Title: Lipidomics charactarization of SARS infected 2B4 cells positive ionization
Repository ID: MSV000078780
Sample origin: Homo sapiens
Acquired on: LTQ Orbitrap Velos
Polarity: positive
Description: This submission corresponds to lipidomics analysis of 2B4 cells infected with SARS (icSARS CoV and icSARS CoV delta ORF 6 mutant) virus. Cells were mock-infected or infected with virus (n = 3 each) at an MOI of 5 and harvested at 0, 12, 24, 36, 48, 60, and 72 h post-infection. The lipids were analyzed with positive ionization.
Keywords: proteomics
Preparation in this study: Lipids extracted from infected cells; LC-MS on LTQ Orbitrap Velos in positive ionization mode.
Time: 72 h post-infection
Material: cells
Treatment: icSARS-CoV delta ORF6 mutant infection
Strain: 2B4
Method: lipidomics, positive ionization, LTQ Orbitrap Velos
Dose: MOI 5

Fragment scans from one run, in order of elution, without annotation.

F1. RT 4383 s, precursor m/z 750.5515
strong (>30%): 364.275 387.296 390.260 392.381 732.621
medium (5-30%): 184.096 359.247 361.258 366.360 609.548 626.636 707.464
weak (<5%): 605.729 693.364

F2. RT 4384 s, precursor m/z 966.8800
strong (>30%): 621.732 950.021
medium (5-30%): 576.621 597.679 598.672 622.608 626.734 629.744 657.645 662.380 665.715 679.785 682.658 683.668 684.778 685.950 686.726 710.711 712.616 868.835 881.812 906.950 948.683
weak (<5%): 308.342 311.356 693.678 796.747 908.786

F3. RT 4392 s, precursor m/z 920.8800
strong (>30%): 526.803 575.541 619.689 621.690 636.666 637.633 647.680 661.778 664.368 784.724 835.803 861.590 902.610 903.743
medium (5-30%): 265.102 551.753 579.682 583.483 592.293 593.342 605.736 606.623 635.714 639.555 649.677 838.958 875.986 904.757

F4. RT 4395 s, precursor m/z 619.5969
strong (>30%): 345.396 363.354 391.405
medium (5-30%): 151.058 205.220 219.154 233.285 247.279 261.232 281.245 373.363 619.606
weak (<5%): 135.131 149.064 177.081 179.228 183.112 193.156 197.150 207.191 211.157 263.225 265.238 275.303 307.368 337.369 364.326 601.546

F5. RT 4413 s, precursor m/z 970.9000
strong (>30%): 642.212 801.819 885.995 902.653 953.094 954.005
medium (5-30%): 250.285 320.091 351.247 422.188 601.670 608.763 622.643 628.879 646.875 651.711 665.746 681.649 695.762 696.653 711.443 717.680 787.854 908.356 934.236 935.031 940.961 943.172

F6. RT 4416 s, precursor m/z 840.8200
strong (>30%): 566.614 567.561 655.717 781.738
medium (5-30%): 184.097 236.065 457.307 485.231 505.312 538.620 539.564 552.565 553.636 559.772 580.862 585.653 627.631 656.788 660.727 677.781 678.800 725.657 755.495 756.717 782.804 796.687 822.986 823.839

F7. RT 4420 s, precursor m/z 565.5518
strong (>30%): 253.242 281.241 291.363 309.246
medium (5-30%): 113.097 127.058 141.164 155.107 165.097 169.191 183.134 197.171 211.261 225.136 239.244 263.241 297.228 325.384 547.512 548.446
weak (<5%): 123.071 125.093 137.146 151.150 221.276 257.285 267.334 556.869

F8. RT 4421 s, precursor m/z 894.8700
strong (>30%): 565.585 593.565 607.592 621.621 635.598
medium (5-30%): 537.458 551.509 564.773 566.405 579.706 594.623 595.734 606.961 608.684 612.627 613.632 619.648 620.895 622.433 649.676 809.717 810.700 835.809 876.785 877.949
weak (<5%): 523.563 609.682 611.715

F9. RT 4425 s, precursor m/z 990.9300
strong (>30%): 604.600 605.603 689.663 690.760 691.689 974.023
medium (5-30%): 577.700 578.567 579.581 603.606 606.603 607.599 662.706 663.693 688.718 716.770 717.734 990.930
weak (<5%): 632.621 633.704 687.723 692.519

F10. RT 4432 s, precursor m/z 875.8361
strong (>30%): 619.634
medium (5-30%): 563.640 565.710 576.567 591.588 593.710 647.776 858.559 875.829
weak (<5%): 537.609 551.543 575.635 577.601 601.565 603.630 604.583 633.514 744.727 790.722 859.525

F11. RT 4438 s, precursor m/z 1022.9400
strong (>30%): 675.739 1005.865
medium (5-30%): 721.780 937.948
weak (<5%): 611.685 639.600 695.789 707.798 723.639 737.765 936.002 988.009 1006.927

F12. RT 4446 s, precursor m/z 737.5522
strong (>30%): 263.327 663.572
medium (5-30%): 159.178 185.035 247.258 265.135 301.285 303.361 304.179 379.338 431.189 459.004 473.373 475.376 481.500 527.582 529.227 545.610 565.526 591.863 601.564 613.738 625.601 664.721 677.592 681.578 719.691 720.345

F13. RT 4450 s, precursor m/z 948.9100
strong (>30%): 563.569 603.723 619.507 629.630 647.646 661.859 675.831 689.600 931.343 931.958
medium (5-30%): 287.131 545.392 560.254 565.584 591.598 601.474 611.225 648.747 649.662 662.611 663.731 674.809 677.843 691.587 692.671 731.504 812.699 836.948

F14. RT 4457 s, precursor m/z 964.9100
strong (>30%): 578.630 579.552 662.683 663.704 664.665 665.692 690.763 691.820 947.954
medium (5-30%): 551.445 552.592 577.596 580.647 581.678 605.660 606.647 607.706 608.729 609.796 634.703 635.733 636.789 661.705 689.783 692.623 929.960
weak (<5%): 553.708 693.810

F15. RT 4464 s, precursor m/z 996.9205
strong (>30%): 649.708 979.967
medium (5-30%): 613.336 651.654 911.662 978.856
weak (<5%): 591.940 611.552 616.347 618.780 619.532 647.841 662.398 675.755 692.754 723.815 726.859 732.414 739.956 741.618 820.968 860.717 866.753 905.676 906.892 912.640 923.101 953.046

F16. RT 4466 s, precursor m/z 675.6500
strong (>30%): 373.420 374.434 375.373 391.388 392.479
medium (5-30%): 155.024 165.114 177.148 179.169 184.073 208.254 237.292 261.302 265.322 289.328 290.334 325.342 337.137 363.343 364.407 377.346 401.388 407.439 601.685 619.572 647.695 657.670 658.630

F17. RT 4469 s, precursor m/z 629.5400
strong (>30%): 341.289 342.281
medium (5-30%): 271.273 289.309 343.291 345.290 612.631
weak (<5%): 145.136 149.136 159.154 163.213 173.149 175.190 189.212 203.167 205.248 217.197 264.285 267.258 346.268 361.397 555.791 573.683 611.671

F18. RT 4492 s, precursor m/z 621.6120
strong (>30%): 141.091 155.119 169.153 183.196 197.235 211.253 225.270 239.221 281.353 297.324 347.377 365.339
medium (5-30%): 113.068 127.054 165.156 209.242 257.250 267.231 305.334 307.362 325.358 337.352 366.417 375.401 529.588 543.547 565.360 603.800

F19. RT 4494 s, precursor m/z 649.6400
strong (>30%): 373.448 391.387 392.427 393.410 631.713
medium (5-30%): 169.165 184.141 197.225 211.186 247.213 253.308 254.287 281.320 297.255 308.229 318.240 337.420 339.297 345.311 347.411 348.398 363.335 364.433 365.414 375.458 593.360 619.817 632.685

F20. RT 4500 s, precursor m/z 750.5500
strong (>30%): 364.252 387.280 390.280 732.554
medium (5-30%): 184.053 266.308 361.363 365.103 392.372 609.624 707.510
weak (<5%): 185.145 313.324 359.424 366.049 626.626 680.470 715.421 741.506

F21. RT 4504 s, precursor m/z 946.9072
strong (>30%): 627.660 946.902
medium (5-30%): 279.201 302.985 370.102 431.422 563.634 577.990 662.045 673.777 674.884 801.544 810.930 833.867 845.045 928.970 929.846
weak (<5%): 309.033 453.496 575.579 578.653 605.830 633.766 647.533 810.287 831.601 886.534 887.775

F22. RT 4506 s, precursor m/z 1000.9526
strong (>30%): 701.822 983.315 984.076
medium (5-30%): 418.232 430.265 462.191 463.331 599.362 604.621 617.598 645.689 649.974 658.809 671.661 683.916 687.521 695.569 718.828 741.966 744.780 782.818 850.185 885.793 916.593 939.135 955.520 967.286

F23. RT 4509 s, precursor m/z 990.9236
strong (>30%): 577.578 605.576 689.693 691.714 717.700
medium (5-30%): 579.543 606.207 607.592 661.695 663.672 974.079
weak (<5%): 633.677

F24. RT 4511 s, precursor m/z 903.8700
strong (>30%): 604.632 647.684
medium (5-30%): 287.033 299.025 551.654 579.704 591.701 603.552 619.705 844.713 886.041 886.774
weak (<5%): 563.928 565.676 602.767 621.717 623.583 643.494 662.352 741.615 761.606 772.615 817.539

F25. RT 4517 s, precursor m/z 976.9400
strong (>30%): 409.502 577.541 579.614 607.567 626.533 647.781 649.841 675.805 677.883 691.955 916.683 942.018 958.886
medium (5-30%): 583.775 587.511 595.599 609.611 633.809 645.596 670.510 671.855 696.698 703.758 791.356 846.497 869.235 934.841 936.747

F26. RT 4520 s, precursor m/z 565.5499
strong (>30%): 253.253 281.333 309.296 547.621
medium (5-30%): 113.151 127.041 141.096 151.170 155.201 183.207 197.246 211.261 225.243 235.267 257.320 291.327 297.221 310.146 327.222 338.362 341.410 353.433 509.459 548.447
weak (<5%): 123.125 137.150 520.336 556.006

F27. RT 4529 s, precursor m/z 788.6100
strong (>30%): 184.006
medium (5-30%): 603.604 647.629 729.613
weak (<5%): 184.932 524.612 532.601 745.618 770.551 771.617

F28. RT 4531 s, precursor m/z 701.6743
strong (>30%): 391.465 401.438
medium (5-30%): 163.192 177.073 179.167 181.174 184.070 219.233 247.132 275.324 335.275 338.303 349.311 351.359 365.310 461.349 665.780 683.518 684.399
weak (<5%): 221.246 249.291 317.348 345.297 533.459 534.378 537.693 538.529 656.746

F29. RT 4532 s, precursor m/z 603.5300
strong (>30%): 265.202 603.535
medium (5-30%): 247.274 319.309 321.291 341.340 529.553
weak (<5%): 135.168 149.092 151.134 153.132 161.095 163.065 165.050 177.113 223.172 245.260 263.312 267.316 269.723 339.333 361.315 511.591 530.428 543.295 547.563 585.574 586.492

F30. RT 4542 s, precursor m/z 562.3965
strong (>30%): 337.208 527.501 544.530 545.559
medium (5-30%): 121.030 163.162 265.184 279.255 307.150 308.311 311.325 312.100 325.144 339.376 342.270 345.284 346.272 401.026 416.479 436.745 450.398 461.144 464.737 480.324 488.360 503.411 504.518 535.254

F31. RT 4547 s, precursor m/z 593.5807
strong (>30%): 309.292 585.130
medium (5-30%): 155.135 169.142 197.205 229.754 253.271 266.965 291.291 323.334 327.281 337.115 450.335 453.931 537.470 575.583 576.502 577.425
weak (<5%): 137.176 199.186 289.796 297.264 378.200 413.398 467.356 498.605 507.027 585.987

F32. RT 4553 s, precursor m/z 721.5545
strong (>30%): 184.029 595.405 606.392 661.486 704.566
medium (5-30%): 185.197 469.333 580.674 597.609 686.091 703.516
weak (<5%): 185.989 311.305 337.342 379.218 419.454 437.266 483.459 489.520 511.355 523.303 559.634 575.578 581.401 592.415 596.788 618.586 623.711

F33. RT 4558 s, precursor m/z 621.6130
strong (>30%): 169.206 197.243 225.224 297.216 347.351 365.441 565.359 603.569
medium (5-30%): 137.120 141.094 155.107 183.220 193.162 211.204 221.256 253.224 257.308 267.320 279.231 281.262 337.405 339.299 364.307 375.414 411.296 495.563 561.856 604.459

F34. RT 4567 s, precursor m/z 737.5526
strong (>30%): 263.273 475.364 601.566 663.463 719.604
medium (5-30%): 184.093 264.727 319.309 324.064 340.316 365.281 378.264 447.306 453.425 464.390 465.411 473.376 522.635 591.681 611.464 614.754 635.493 639.510 664.600 687.302 709.336 720.616 728.556

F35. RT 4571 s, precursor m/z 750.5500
strong (>30%): 364.260 387.372 390.293 392.401 732.579
medium (5-30%): 184.108 359.412 361.340 365.301 366.321 609.604 707.630
weak (<5%): 493.661 626.688

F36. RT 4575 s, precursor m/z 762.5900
strong (>30%): 184.033
medium (5-30%): 185.053 185.978 577.591
weak (<5%): 378.375 621.604 745.611

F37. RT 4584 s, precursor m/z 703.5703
strong (>30%): 184.021
medium (5-30%): 364.263 365.267 685.636
weak (<5%): 339.319 340.302 419.422 605.582 686.807 695.534

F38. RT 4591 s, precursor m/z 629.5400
strong (>30%): 341.280 342.279
medium (5-30%): 267.261 271.288 289.317 343.284 345.278
weak (<5%): 145.130 161.124 163.139 175.094 203.138 270.251 327.341 339.334 346.386 395.418 555.563 573.664 611.705 612.611

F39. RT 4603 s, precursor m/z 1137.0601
strong (>30%): 862.841 863.856
medium (5-30%): 834.879 835.903 861.976
weak (<5%): 833.832

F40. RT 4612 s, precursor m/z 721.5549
strong (>30%): 184.054 595.436 606.520
medium (5-30%): 185.148 469.253 580.570 597.558 615.852 661.517 704.522
weak (<5%): 435.345 478.565 484.476 549.763 579.775 592.596 596.493 616.789 623.388 701.271 703.652 708.347

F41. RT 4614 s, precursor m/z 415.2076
strong (>30%): 119.044
medium (5-30%): 127.033 133.012 277.054 295.150 397.271
weak (<5%): 91.101 151.082 279.217 327.101

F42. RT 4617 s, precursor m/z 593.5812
strong (>30%): 309.307 576.451 585.170
medium (5-30%): 141.120 155.161 197.173 211.268 221.255 225.265 267.289 297.319 310.365 327.288 337.385 355.688 447.694 453.313 507.308 509.497 533.151 534.796 551.615 562.934 575.413 577.366 587.052
weak (<5%): 454.189 579.066

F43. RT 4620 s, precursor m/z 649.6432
strong (>30%): 155.128 169.172 183.215 211.137 225.197 239.298 297.250 337.371 375.366 393.469 631.597 632.658
medium (5-30%): 141.108 145.024 184.136 197.216 267.035 281.250 311.247 369.365 376.410 385.314 394.422 519.194 548.521 593.409 619.671 630.647

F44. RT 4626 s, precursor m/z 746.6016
strong (>30%): 184.033 605.613
medium (5-30%): 703.485
weak (<5%): 603.711 604.685 606.528 623.623 704.517

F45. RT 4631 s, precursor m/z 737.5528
strong (>30%): 263.228 591.652 601.490
medium (5-30%): 184.043 186.154 227.085 245.200 319.392 437.415 439.366 441.215 453.436 465.910 475.387 519.290 613.696 623.020 639.609 663.624 678.674 709.601 721.134
weak (<5%): 378.258 451.543 509.491 581.026 597.468 626.616

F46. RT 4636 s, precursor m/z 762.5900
strong (>30%): 184.021
medium (5-30%): 185.001 186.028 577.603
weak (<5%): 378.303 506.443 621.725 651.456 719.301 744.736

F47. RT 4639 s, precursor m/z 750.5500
strong (>30%): 364.339 387.287 390.252 732.677
medium (5-30%): 184.146 359.313 361.305 365.349 366.329 392.402 609.513 626.598 707.572
weak (<5%): 185.042 266.321 386.399 390.894 465.528 690.283

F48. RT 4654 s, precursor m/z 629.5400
strong (>30%): 341.289 342.296
medium (5-30%): 271.213 289.230 343.401 345.281
weak (<5%): 135.121 145.098 159.137 163.114 173.163 175.140 187.138 189.190 203.121 205.236 249.284 267.200 270.290 287.299 303.253 309.354 346.247 611.635 612.576

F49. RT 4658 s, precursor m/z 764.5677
strong (>30%): 623.547
medium (5-30%): 184.052 343.875 378.318 480.487 493.654 521.483 705.552 721.624 746.629 747.655
weak (<5%): 185.115 213.068 280.143 393.400 441.372 507.523 508.304 510.524 577.625 578.866 579.537 593.558 641.532 663.547 664.863 703.774 729.065

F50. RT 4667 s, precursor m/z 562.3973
strong (>30%): 526.540 544.430
medium (5-30%): 219.092 227.275 256.315 264.190 271.275 280.285 288.312 301.308 305.088 333.329 334.766 338.243 339.677 369.218 395.218 444.122 450.404 463.327 476.138 485.413 490.443 500.759 503.678 517.246 527.443 545.440

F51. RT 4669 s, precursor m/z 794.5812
strong (>30%): 184.122 523.609 549.570 653.645 735.693
medium (5-30%): 395.939 457.286 459.411 464.187 495.538 509.802 521.557 522.439 535.593 537.585 563.771 577.655 611.540 614.771 652.753 736.622 765.012 776.609 777.691
weak (<5%): 441.255 465.483 528.440 687.417
